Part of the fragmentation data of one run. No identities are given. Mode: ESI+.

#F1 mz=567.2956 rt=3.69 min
107.0898 11
110.1139 24
176.9423 11
223.1264 13
272.7731 13
285.1082 14
306.9839 14
337.1181 12
365.1381 18
367.1510 16
393.2065 10
413.2888 12
417.2107 18
430.1067 15
430.9244 12
440.1789 20
441.1357 17
443.1864 10
469.8213 15
473.0927 12
499.1881 13
510.1514 14
520.2346 20
530.1002 12
537.0055 20
552.0859 14
556.3098 25
556.7958 15
559.8292 9
564.2977 17
564.8159 35
565.2685 18
565.3076 18
567.3007 100

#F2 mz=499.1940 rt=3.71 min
167.0687 15
184.9039 15
185.0771 17
191.0242 15
191.1536 18
239.1497 13
259.0683 7
262.2527 19
289.0779 20
304.2426 20
313.0857 21
322.2055 24
338.1096 19
350.3841 13
359.0770 25
365.1178 20
369.0455 12
400.3632 20
400.9488 7
402.0615 17
402.8920 14
409.1403 7
414.2975 19
425.1970 17
437.2280 14
456.0630 15
471.8734 22
473.9250 26
484.1357 20
492.9561 8
496.1474 12
499.1931 100

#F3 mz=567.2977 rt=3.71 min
177.1014 13
181.0502 17
195.1283 22
227.8248 13
248.8963 14
251.1245 12
251.1655 21
297.0542 14
301.0916 15
308.0944 19
329.1268 15
343.1310 16
359.1600 12
365.1237 19
389.0386 15
460.1696 17
481.2672 19
499.1978 16
505.6577 13
507.8755 17
510.1477 21
527.2728 16
528.0226 12
529.4368 18
533.5159 22
535.2596 20
551.3060 16
554.5353 13
556.3002 28
556.8389 21
564.2928 14
564.7886 21
564.8575 19
565.1972 17
565.2682 14
567.2997 100

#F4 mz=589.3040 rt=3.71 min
213.1155 33
230.9720 22
239.0112 29
249.0911 32
302.1424 19
309.1923 24
337.1039 33
365.1368 24
376.0372 27
390.2644 26
437.2363 37
444.0841 26
451.2134 41
453.1519 23
459.1071 19
469.7573 35
477.2411 17
480.6604 28
481.3152 19
486.3454 17
492.6556 31
501.1741 23
510.0173 25
511.0832 17
513.2813 34
516.6597 38
546.1681 29
547.5132 30
570.4427 17
578.3095 26
582.7827 24
586.3196 24
586.8273 44
587.1923 28
587.3176 32
589.3118 100

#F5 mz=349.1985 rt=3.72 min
135.0487 100
161.1131 30
185.1286 79
195.0283 56
211.9809 77
215.0433 56
239.0912 60
250.1760 54
267.1651 51
269.1957 53
283.1527 53
291.1153 60
306.9739 68
307.2599 61
327.1471 82
327.1871 25
332.2249 47
333.7903 42
346.0757 16

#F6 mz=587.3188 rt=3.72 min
175.1231 87
233.0790 60
271.0996 73
282.1790 90
283.1393 62
284.1584 41
289.1185 36
311.1342 71
318.9804 84
365.1254 44
368.9117 97
408.1063 52
418.8350 46
457.2411 62
478.3766 56
509.2175 100
510.6243 29
544.0630 54
553.3594 57
575.8243 87
578.3267 71
579.3331 70
585.2117 44
585.3184 67
585.6932 78

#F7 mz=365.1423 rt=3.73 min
105.0198 10
123.1410 7
183.0734 7
186.0966 8
208.1155 5
216.8449 10
267.0544 9
281.1400 6
285.1892 7
329.1736 5
330.2289 6
342.7955 12
362.3391 3
363.2527 9
365.1370 100

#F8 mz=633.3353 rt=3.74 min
160.9843 26
167.1072 20
225.1021 21
280.1897 18
308.1746 30
315.9588 21
324.2164 26
327.1257 32
337.1148 25
356.1899 16
369.1716 22
388.9403 19
456.9091 26
495.1413 26
506.2887 18
524.9945 21
525.2681 13
541.0447 17
553.3967 19
567.2951 19
571.1795 5
587.1437 9
590.0845 27
611.0524 30
622.3265 29
630.3311 23
630.4210 9
630.8632 30
631.3523 29
633.3270 100

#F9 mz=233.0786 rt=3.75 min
133.0851 16
189.9500 18
198.0051 8
204.0382 10
205.7790 8
211.0717 14
211.9807 10
214.9993 11
216.0921 12
217.1056 6
218.0745 15
222.0812 12
233.0775 100

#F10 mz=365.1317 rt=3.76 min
95.9384 7
96.1178 1
133.8462 10
152.9110 5
175.0781 6
196.1442 7
203.1011 8
208.1182 1
209.1186 8
211.0688 7
233.0771 8
233.1456 5
243.0961 10
303.1531 5
307.2666 9
315.2267 6
320.9061 11
327.2227 6
328.1631 9
329.1734 10
333.2230 3
341.2382 7
343.1749 7
345.1318 10
363.1273 7
363.1728 8
365.1349 100

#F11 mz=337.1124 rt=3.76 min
84.0971 55
153.0956 70
163.0743 71
166.7934 32
194.9752 100
195.2060 57
269.8750 29
280.8929 39
286.9260 84
293.7868 98
294.2134 50
296.1523 46
298.1904 61
329.2023 54
335.1113 66
335.1841 57
335.2477 61

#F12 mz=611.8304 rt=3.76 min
228.1161 25
279.0612 26
305.1421 18
327.8963 16
390.7910 26
449.2871 21
501.9492 31
516.0983 30
522.8893 35
524.6841 41
526.0572 34
537.8870 19
555.4958 22
555.5568 17
558.0601 23
569.1640 17
569.6199 18
575.2820 19
580.3246 22
600.3381 49
600.8369 22
601.3395 23
606.8429 20
608.2927 46
608.8318 26
609.3176 29
609.3558 20
610.0340 22
611.8243 100

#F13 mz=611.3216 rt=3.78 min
217.1056 11
261.1222 16
267.1647 15
288.0058 9
311.3023 19
323.0094 13
328.1594 19
337.1062 14
388.6809 11
420.2327 17
437.2482 8
516.8807 9
542.3505 14
545.3536 7
551.2678 7
555.5895 19
587.0804 3
589.3541 8
596.7991 15
600.3441 16
606.2006 5
608.8352 51
609.1984 4
609.3585 35
609.4490 20
611.3209 100

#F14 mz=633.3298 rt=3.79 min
131.1473 11
135.0670 7
201.1175 8
204.9119 13
208.8452 10
265.1774 11
267.0931 16
268.0829 11
289.1621 12
291.1556 19
327.0714 12
337.1107 14
339.1310 6
344.2855 8
375.1957 13
383.0705 12
405.1918 11
411.8294 5
470.2701 14
499.1970 15
503.1269 10
515.7862 17
525.2311 19
586.0585 13
588.1757 13
611.3470 21
622.3573 17
630.2604 10
630.3304 15
630.6403 8
630.7952 12
630.8425 14
631.3002 14
631.3619 16
631.8204 18
633.3352 100

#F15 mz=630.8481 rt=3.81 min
283.0182 76
286.1812 98
294.1347 59
352.8654 50
360.9117 64
365.1172 64
369.1481 76
382.1982 66
413.2603 47
512.2527 66
537.7481 66
545.6834 62
547.2700 45
568.1526 66
578.2404 72
586.0246 74
589.1122 57
593.6620 55
597.1052 53
600.8316 86
619.3302 45
622.3518 86
627.3106 66
628.8818 69
629.2163 81
630.8486 100

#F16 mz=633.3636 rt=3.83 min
165.0270 18
228.0620 17
249.0469 18
257.1527 17
284.1581 20
286.8957 14
337.1000 12
346.0976 18
349.1740 20
353.1985 13
374.2173 21
418.6595 17
419.2257 19
424.8068 15
479.2298 14
495.1189 16
530.2701 14
535.7658 16
539.0417 12
549.2745 14
557.4727 17
575.6307 14
587.2496 12
592.3442 15
595.4582 12
611.3572 12
612.8887 21
622.8376 14
624.8809 19
626.6932 12
630.3432 21
630.8828 19
631.0755 13
631.3112 14
631.8557 19
633.3602 100

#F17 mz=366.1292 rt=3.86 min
79.9142 100
166.0361 64
183.0950 67
188.1658 59
189.0515 66
189.1199 81
205.0774 67
251.1312 76
253.1154 74
270.7556 59
276.0738 57
291.9648 90
306.2943 48
311.1060 50
318.2804 66
322.0661 66
326.1725 74
341.1944 53
342.3571 83
343.8134 50
348.1745 62
353.0491 62
353.2249 34
361.0106 60
361.3699 29

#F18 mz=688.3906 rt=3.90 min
312.1633 31
337.0926 17
368.0020 29
392.2087 36
392.8672 34
405.1919 29
408.0455 21
430.1398 32
432.2352 33
442.4577 11
467.2537 35
473.9807 27
476.9753 38
478.8114 22
513.0327 26
525.2996 41
541.1600 30
546.2883 47
601.3931 6
627.3458 36
629.2217 27
666.5755 46
672.3535 19
679.3647 34
685.0519 33
685.3593 46
685.8491 57
685.9117 42
688.3851 100

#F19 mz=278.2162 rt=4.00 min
149.0252 54
169.1225 64
221.1123 66
231.9285 42
249.1819 100

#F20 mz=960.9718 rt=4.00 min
342.1580 69
377.1916 22
419.1278 46
485.1779 85
502.2523 39
533.2715 46
552.6239 56
566.1954 59
647.2524 48
647.3030 35
657.1182 37
657.5009 81
751.6237 52
753.7423 41
758.1694 78
789.2872 39
796.5057 100
809.2681 41
813.5259 52
828.4157 85
836.1789 59
844.0361 70
880.7338 54
896.2834 28
901.3434 11
912.9910 80
947.0101 74
950.4186 63
951.8304 46
955.4445 35
958.0116 54
960.9690 78

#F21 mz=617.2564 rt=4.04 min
192.2474 17
216.0483 16
228.1702 22
274.1095 20
277.0004 12
293.1902 19
303.1082 9
323.2314 9
329.1482 13
337.0928 16
365.1341 15
375.1920 15
391.2555 15
394.1664 13
409.1842 11
430.0739 12
465.9898 10
468.1578 13
472.7510 15
506.9514 9
510.2146 12
513.9574 10
515.4114 8
529.8714 7
532.3345 15
532.5090 13
559.2410 24
579.4716 15
597.2371 10
599.3499 20
607.0440 12
608.9432 7
613.8795 17
614.2592 15
615.2758 15
617.2554 100

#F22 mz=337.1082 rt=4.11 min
81.8851 4
113.0637 6
117.1592 4
128.9910 7
138.9881 7
170.9367 6
215.0343 5
222.2770 5
233.0849 7
237.1377 6
246.7561 6
253.0962 8
256.9931 6
265.1354 3
273.2205 5
276.9407 6
279.1877 5
288.1106 7
297.9876 2
303.2710 5
316.1073 4
319.1223 6
334.6779 2
335.1921 11
335.2206 5
335.2534 7
337.1051 100

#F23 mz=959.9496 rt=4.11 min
319.8623 11
334.8672 32
487.7285 44
507.1307 100
541.2481 70
575.2678 35
605.1918 65
617.6528 25
621.2392 40
648.1137 54
677.0531 58
696.2980 65
783.4828 21
791.7217 74
821.2136 44
834.5453 75
844.2618 35
873.8956 79
884.5599 18
901.1345 61
907.6468 40
934.9462 79
935.8593 51
941.3167 56
957.3590 46
957.9749 77

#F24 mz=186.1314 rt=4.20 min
98.9621 76
103.0627 36
127.0655 41
127.0953 44
129.0927 21
130.1214 36
145.1043 68
146.1069 34
149.1345 26
161.9705 33
163.1145 100
164.1129 13
167.1019 39
167.1225 30
170.0141 42
170.0608 29
178.9975 38

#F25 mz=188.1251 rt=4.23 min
99.0710 38
115.1257 23
119.0018 32
127.0908 45
133.0987 28
135.0831 27
145.1039 100
146.1165 37
147.0949 13
155.1042 20
163.1151 36
169.0836 26
173.0979 18
185.7815 4
186.1282 21
186.1479 28

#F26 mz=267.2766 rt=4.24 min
173.1346 37
198.9583 62
215.0195 50
218.0097 100
219.0718 79
247.0717 61
247.1687 80
265.1396 50

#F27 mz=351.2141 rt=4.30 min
208.8395 7
267.1810 13
275.0097 11
291.1319 21
318.0742 16
326.0716 19
349.1736 15
349.1905 12
349.2892 15
351.2129 100

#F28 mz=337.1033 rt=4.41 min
160.0184 16
183.1137 19
187.0671 14
195.2200 9
211.1730 15
241.8998 18
242.1104 20
246.1063 15
250.2482 19
253.2546 18
277.2023 19
308.1186 15
311.1902 17
316.1321 17
317.2088 16
319.1828 21
335.2025 20
335.2316 13
337.1052 100

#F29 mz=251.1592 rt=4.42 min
128.1064 66
146.8369 100
193.1620 100
211.9809 81
213.9238 98
229.0670 68
232.0802 49
233.0697 68

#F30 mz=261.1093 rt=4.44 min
124.9096 11
159.1158 8
178.9894 9
199.0679 26
200.8664 5
218.9453 13
219.7854 16
221.0916 15
223.0588 12
238.0910 17
241.1047 17
245.1859 9
259.0199 8
259.1160 11
261.1079 100

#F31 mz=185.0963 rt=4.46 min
97.9745 36
127.0953 88
130.9491 28
131.0881 11
131.9691 26
141.9562 24
142.9842 47
143.0651 35
143.9603 34
143.9974 38
145.1057 100
147.0515 26
147.8829 43
150.9899 36
156.0650 27
160.0687 42
163.1139 75
163.1334 42
164.1154 37
165.1087 79
182.9547 36
183.1486 23

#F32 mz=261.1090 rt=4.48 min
79.0093 10
105.0034 9
134.0051 7
148.8479 10
162.9116 11
165.1932 5
175.0413 13
177.1622 7
182.9064 14
185.9146 7
207.9890 12
211.9893 9
216.1185 15
221.0088 11
222.1850 12
226.1753 8
239.1402 7
243.7731 1
257.0633 13
259.1257 7
261.1100 100

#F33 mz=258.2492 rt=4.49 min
101.0600 71
103.0768 79
115.0340 18
119.0844 74
130.9924 58
131.9578 59
142.9985 68
191.8530 65
198.1423 52
198.9585 39
216.2619 39
218.1421 100
228.8562 47
230.9747 42
233.1456 86
233.9943 24
240.1662 64
240.8082 38
250.9823 62
258.2485 64

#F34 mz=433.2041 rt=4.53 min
111.0474 47
155.0696 33
177.0403 27
234.1161 29
250.9350 12
339.3400 27
348.1519 25
353.7523 21
361.8200 5
375.0917 32
386.9016 21
390.2207 19
397.8815 13
413.2161 39
414.2079 29
417.1580 27
417.2596 26
428.5026 9
428.6592 20
431.2023 34
433.2037 100

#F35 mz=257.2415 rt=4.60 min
91.9550 56
95.0846 44
111.1104 56
117.0840 53
142.0198 47
176.9319 63
188.1713 53
195.9243 64
201.1601 51
202.0899 67
215.2029 47
216.8654 55
219.2063 36
236.0419 42
237.2180 51
239.1312 100
240.0277 40
246.9689 58
255.1254 45

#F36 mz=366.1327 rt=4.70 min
80.0690 12
160.9236 12
214.2412 8
228.1011 11
229.1905 15
232.9269 17
252.1282 19
252.2894 15
255.0823 5
305.8727 15
324.2090 24
329.1807 24
339.0579 11
341.2420 14
349.1963 20
357.1031 15
360.7494 14
361.9753 3
366.1363 100

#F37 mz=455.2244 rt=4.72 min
180.1309 15
241.8439 6
276.9306 20
321.8800 16
331.2203 13
336.2160 13
336.8622 16
340.9587 10
346.1307 20
360.2352 14
360.6660 21
366.0458 22
402.9153 17
403.1271 8
407.2778 18
411.2479 18
413.2685 15
419.1521 15
427.0945 15
453.2627 38
455.2204 100

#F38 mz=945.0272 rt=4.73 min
114.8846 49
287.0405 45
322.8913 48
375.8783 28
382.8367 34
395.1388 59
445.0192 35
470.1146 37
498.8901 45
500.0110 18
515.0948 38
523.0620 37
599.0913 46
637.9988 39
672.1210 49
689.0060 24
727.0706 27
764.2535 8
888.1976 20
945.0319 100

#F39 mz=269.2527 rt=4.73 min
88.9922 23
94.9855 11
97.1018 16
209.1675 28
211.2018 41
233.1698 18
245.9874 27
249.1504 24
267.1223 32
267.1540 100

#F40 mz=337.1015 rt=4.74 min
122.1532 8
139.8292 5
143.8183 3
158.9650 5
207.0168 10
239.1214 5
267.0506 5
273.0194 7
302.0518 5
308.7997 4
318.2016 6
328.9527 8
333.2952 7
333.9532 4
335.1812 5
335.2165 5
335.2529 7
335.2930 6
337.1046 100

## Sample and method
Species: Homo sapiens
MS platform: maXis
Method: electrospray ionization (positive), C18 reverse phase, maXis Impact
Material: skin swab
Extract: ethanol-water (1:1)
Clinical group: healthy
Title: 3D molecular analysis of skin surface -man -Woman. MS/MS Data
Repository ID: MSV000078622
